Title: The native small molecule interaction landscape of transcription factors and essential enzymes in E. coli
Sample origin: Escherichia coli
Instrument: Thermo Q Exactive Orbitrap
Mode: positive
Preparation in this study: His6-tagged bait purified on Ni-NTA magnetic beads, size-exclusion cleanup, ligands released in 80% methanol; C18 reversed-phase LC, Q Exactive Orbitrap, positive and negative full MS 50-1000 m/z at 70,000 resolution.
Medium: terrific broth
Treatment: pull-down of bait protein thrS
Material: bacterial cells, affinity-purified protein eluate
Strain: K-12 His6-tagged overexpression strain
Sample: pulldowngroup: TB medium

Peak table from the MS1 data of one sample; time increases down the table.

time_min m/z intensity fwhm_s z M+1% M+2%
5.68 436.014 5.7e4 14 - - -
5.68 565.075 4.2e4 11 - - -
5.70 531.147 5.6e4 31 - - -
5.72 184.888 5.1e4 13 - - -
5.74 575.111 5.2e4 20 - - -
5.74 121.130 4.3e4 10 - - -
5.76 509.140 8.9e4 28 - - -
5.76 208.938 8.5e4 9 - - -
5.76 156.990 6.4e4 25 - - -
5.78 352.032 5.7e4 28 - - -
5.78 240.221 4.6e4 6 - - -
5.82 314.279 6.1e4 11 - - -
5.82 493.406 5.5e4 10 - - -
5.85 197.164 5.0e4 8 - - -
5.85 399.160 4.4e4 9 - - -
5.87 156.078 9.5e4 28 - - -
5.87 432.017 9.2e4 28 - - -
5.87 181.131 7.8e4 34 - - -
5.91 877.817 5.7e4 14 - - -
5.91 425.376 5.1e4 11 - - -
5.95 341.995 7.6e4 53 - - -
6.04 329.246 6.8e4 19 - - -
6.04 317.210 5.6e4 22 - - -
6.12 377.178 4.7e4 11 - - -
6.18 342.197 7.5e4 46 - - -
6.18 324.170 7.3e4 23 - - -
6.25 132.138 6.8e4 11 - - -
6.27 1067.416 8.1e4 304 - - -
6.27 120.138 6.9e4 72 - - -
6.29 317.219 5.6e4 11 - - -
6.31 180.101 5.6e4 18 - - -
6.33 357.144 5.3e4 19 - - -
6.37 514.252 5.9e4 11 - - -
6.41 403.176 5.0e4 6 - - -
6.45 877.818 6.0e4 7 - - -
6.45 372.285 4.7e4 11 - - -
6.50 132.138 6.6e4 7 - - -
6.50 202.216 4.2e4 7 - - -
6.54 359.133 6.8e4 10 - - -
6.56 117.986 8.7e4 59 - - -
6.56 368.151 6.9e4 21 - - -
6.56 186.221 5.9e4 10 - - -
6.56 152.070 5.6e4 31 - - -
6.58 255.219 4.6e4 14 - - -
6.62 118.151 7.0e4 15 - - -
6.62 121.130 5.1e4 14 - - -
6.64 1067.414 7.5e4 12 - - -
6.64 298.215 6.9e4 21 - - -
6.72 709.182 7.4e4 9 - - -
6.79 483.381 8.8e4 24 - - -
6.81 368.151 7.9e4 10 - - -
6.81 118.164 6.3e4 7 - - -
6.81 249.253 6.1e4 12 - - -
6.91 400.109 7.7e4 20 - - -
6.95 533.397 7.2e4 6 - - -
6.97 121.130 9.0e4 10 - - -
6.97 324.169 8.5e4 9 - - -
6.99 203.242 9.6e4 21 - - -
7.01 118.225 8.1e4 43 - - -
7.01 294.178 7.2e4 17 - - -
7.05 709.154 8.8e4 14 - - -
7.05 363.131 8.0e4 15 - - -
7.07 499.392 7.0e4 6 - - -
7.16 301.223 6.2e4 7 - - -
7.18 180.101 8.6e4 18 - - -
7.20 121.130 6.6e4 6 - - -
7.29 877.817 9.6e4 32 - - -
7.29 329.246 9.6e4 44 - - -
7.47 367.137 6.6e4 7 - - -
7.57 909.600 8.9e4 5 - - -
7.63 180.097 9.7e4 7 - - -
7.71 534.400 9.2e4 7 - - -
